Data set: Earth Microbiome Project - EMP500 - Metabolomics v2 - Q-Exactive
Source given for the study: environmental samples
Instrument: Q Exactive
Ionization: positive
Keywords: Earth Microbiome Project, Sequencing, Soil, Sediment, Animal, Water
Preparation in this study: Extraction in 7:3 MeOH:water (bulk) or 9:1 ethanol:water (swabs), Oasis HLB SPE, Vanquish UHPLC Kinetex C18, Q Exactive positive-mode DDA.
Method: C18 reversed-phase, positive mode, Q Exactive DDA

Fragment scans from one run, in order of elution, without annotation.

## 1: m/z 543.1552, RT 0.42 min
159.028 [999] 275.075 [167] 291.070 [174]

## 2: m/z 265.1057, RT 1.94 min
55.055 [59] 72.081 [999] 120.081 [110] 166.086 [151]

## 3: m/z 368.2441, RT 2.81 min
58.066 [228] 70.066 [141] 72.081 [75] 84.081 [167] 86.097 [184] 86.869 [66] 110.072 [83] 120.081 [161] 129.102 [109] 156.138 [241] 156.970 [75] 227.795 [66] 232.985 [69] 268.276 [76] 368.243 [999]

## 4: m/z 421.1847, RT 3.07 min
70.065 [125] 72.081 [80] 84.081 [93] 86.097 [199] 110.071 [62] 120.081 [76] 129.102 [74] 151.075 [60] 403.175 [82] 421.180 [999]

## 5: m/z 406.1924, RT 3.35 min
53.061 [52] 58.066 [158] 67.012 [50] 70.065 [65] 81.070 [77] 84.081 [116] 86.096 [141] 107.049 [60] 117.919 [60] 158.097 [63] 281.100 [78] 282.104 [65] 406.190 [999]

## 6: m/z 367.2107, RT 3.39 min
51.010 [42] 72.081 [76] 81.070 [82] 84.081 [58] 86.097 [139] 91.054 [108] 95.085 [56] 107.086 [59] 109.065 [94] 137.046 [93] 145.101 [66] 146.869 [54] 147.080 [134] 149.059 [81] 159.080 [68] 176.227 [53] 367.208 [999]

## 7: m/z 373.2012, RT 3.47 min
67.055 [272] 79.054 [275] 81.070 [457] 91.054 [231] 93.070 [393] 95.049 [312] 97.065 [249] 105.070 [302] 107.049 [527] 109.065 [287] 113.060 [282] 117.070 [358] 119.086 [229] 129.070 [304] 131.085 [238] 133.065 [277] 143.086 [242] 157.101 [250] 161.096 [241] 187.112 [234] 355.192 [431] 373.201 [999]

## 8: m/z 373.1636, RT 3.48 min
67.055 [107] 79.054 [166] 81.070 [154] 83.049 [109] 86.096 [96] 91.054 [158] 93.070 [134] 95.049 [108] 95.086 [100] 97.065 [116] 105.070 [130] 107.049 [236] 109.065 [188] 113.060 [132] 119.086 [90] 121.065 [108] 131.086 [132] 135.081 [124] 147.081 [108] 161.096 [108] 355.190 [135] 373.162 [999]

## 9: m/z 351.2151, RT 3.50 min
55.055 [84] 67.055 [93] 71.050 [65] 81.070 [91] 84.081 [86] 86.096 [100] 91.055 [65] 93.070 [66] 95.049 [77] 95.085 [96] 97.065 [74] 105.070 [95] 107.086 [62] 109.065 [92] 117.070 [69] 120.081 [83] 131.086 [101] 135.080 [70] 171.117 [74] 192.138 [76] 333.204 [138] 351.215 [999]

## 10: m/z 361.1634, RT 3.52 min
67.055 [66] 69.070 [37] 79.055 [79] 81.070 [80] 86.097 [75] 91.054 [57] 93.070 [43] 101.060 [48] 109.065 [66] 117.070 [59] 121.065 [39] 129.070 [39] 135.080 [76] 143.085 [65] 145.101 [58] 151.075 [39] 153.040 [37] 163.075 [39] 206.121 [48] 257.928 [37] 343.151 [110] 361.163 [999]

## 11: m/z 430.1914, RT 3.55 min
56.032 [45] 58.066 [110] 69.070 [48] 70.066 [73] 86.097 [143] 91.102 [41] 92.025 [44] 130.983 [52] 430.192 [999]

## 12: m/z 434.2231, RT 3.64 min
58.066 [72] 67.924 [35] 70.065 [39] 72.081 [37] 86.097 [113] 146.942 [48] 237.976 [44] 416.212 [107] 434.221 [999]

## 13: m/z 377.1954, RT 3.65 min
55.018 [105] 57.034 [101] 70.066 [112] 81.070 [92] 84.081 [108] 86.097 [87] 93.070 [163] 97.065 [93] 107.086 [79] 109.065 [119] 117.869 [77] 119.086 [79] 121.065 [122] 129.054 [86] 129.102 [78] 145.064 [83] 149.096 [77] 153.041 [78] 163.077 [78] 183.116 [84] 184.942 [94] 377.194 [999]

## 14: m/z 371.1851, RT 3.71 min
57.034 [194] 79.054 [192] 81.070 [223] 85.029 [143] 91.054 [194] 93.070 [162] 95.049 [250] 105.070 [217] 107.049 [253] 109.065 [376] 117.070 [142] 119.086 [193] 121.065 [157] 143.085 [193] 147.080 [270] 159.081 [164] 161.096 [173] 171.081 [152] 173.096 [168] 185.096 [167] 353.173 [348] 371.185 [999]

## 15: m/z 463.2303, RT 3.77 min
58.066 [55] 69.976 [51] 81.989 [47] 84.081 [103] 86.096 [153] 171.079 [55] 206.884 [52] 212.808 [52] 247.800 [56] 358.978 [69] 373.138 [58] 463.231 [999]

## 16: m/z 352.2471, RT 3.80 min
55.047 [39] 55.055 [53] 58.066 [105] 67.055 [68] 69.070 [62] 71.049 [71] 72.081 [96] 81.070 [50] 84.081 [94] 86.096 [105] 93.070 [97] 105.070 [67] 107.086 [51] 114.091 [89] 123.081 [68] 158.105 [49] 352.249 [999]

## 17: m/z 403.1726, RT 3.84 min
84.081 [876] 85.029 [498] 86.096 [621] 91.054 [739] 107.049 [734] 111.044 [717] 135.079 [442] 161.097 [554] 163.801 [578] 197.787 [528] 199.079 [586] 279.084 [689] 361.986 [522] 385.158 [999]

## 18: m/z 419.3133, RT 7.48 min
69.070 [362] 81.070 [473] 95.086 [427] 126.022 [348] 133.101 [379] 237.147 [380] 401.266 [999]

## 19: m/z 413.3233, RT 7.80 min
54.992 [39] 69.070 [104] 81.070 [54] 93.070 [47] 95.085 [124] 107.085 [47] 109.101 [80] 119.085 [57] 121.102 [82] 133.101 [80] 147.116 [62] 159.118 [49] 229.157 [51] 327.058 [57] 413.325 [999]

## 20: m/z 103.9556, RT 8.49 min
58.066 [148] 60.081 [155] 62.930 [999]

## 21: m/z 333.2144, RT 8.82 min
57.070 [120] 71.086 [82] 104.968 [100] 119.086 [48] 121.101 [75] 122.979 [156] 180.047 [48] 231.028 [52] 283.976 [52] 319.266 [56] 333.213 [999]

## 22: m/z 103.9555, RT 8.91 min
58.066 [127] 60.081 [152] 62.929 [999]

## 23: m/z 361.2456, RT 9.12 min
57.020 [39] 57.070 [150] 68.928 [41] 71.086 [89] 104.968 [129] 111.920 [43] 122.978 [123] 132.836 [48] 212.830 [47] 343.031 [49] 361.245 [999]

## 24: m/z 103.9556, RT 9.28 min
58.066 [160] 60.081 [90] 61.040 [33] 62.930 [999]

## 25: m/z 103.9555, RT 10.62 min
60.081 [76] 62.929 [999]

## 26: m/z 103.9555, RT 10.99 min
62.929 [999]

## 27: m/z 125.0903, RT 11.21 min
81.070 [55] 83.060 [80] 120.921 [71] 125.090 [999]

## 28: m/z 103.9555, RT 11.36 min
62.929 [999]

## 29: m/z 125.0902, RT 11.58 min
78.920 [79] 84.045 [110] 96.913 [75] 108.056 [114] 125.091 [999]

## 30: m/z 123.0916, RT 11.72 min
82.065 [25] 83.061 [37] 123.092 [999]

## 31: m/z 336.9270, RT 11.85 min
64.978 [999] 200.952 [135]

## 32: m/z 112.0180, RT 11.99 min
70.942 [999] 71.941 [63] 88.004 [53] 88.952 [612] 89.002 [471] 98.007 [272] 106.963 [152]

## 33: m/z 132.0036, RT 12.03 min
62.929 [499] 72.937 [980] 73.029 [61] 80.993 [32] 88.004 [443] 89.002 [188] 90.903 [556] 90.948 [581] 97.009 [265] 98.007 [106] 99.003 [501] 100.024 [36] 103.955 [35] 108.914 [69] 108.958 [148] 113.964 [550] 115.964 [87] 117.960 [33] 121.966 [425] 122.019 [999] 126.924 [37]

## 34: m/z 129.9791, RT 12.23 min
70.942 [88] 71.930 [48] 77.999 [112] 78.997 [46] 84.081 [49] 86.006 [37] 87.004 [999] 88.953 [121] 89.940 [31] 96.009 [128] 97.008 [346] 106.963 [36] 107.950 [57] 111.968 [59] 113.964 [262] 120.024 [93] 125.961 [72] 129.979 [35]

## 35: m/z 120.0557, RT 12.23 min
60.987 [23] 70.942 [71] 77.941 [25] 78.931 [166] 78.997 [77] 88.952 [57] 93.045 [30] 96.941 [113] 97.008 [602] 102.013 [60] 103.054 [38] 114.970 [31] 120.056 [999]

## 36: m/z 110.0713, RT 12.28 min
68.943 [50] 72.937 [41] 77.999 [102] 87.004 [999] 90.948 [38] 96.009 [103] 110.071 [111]

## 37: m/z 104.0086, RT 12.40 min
58.066 [86] 60.987 [49] 62.929 [58] 78.997 [153] 97.008 [999] 99.003 [67]
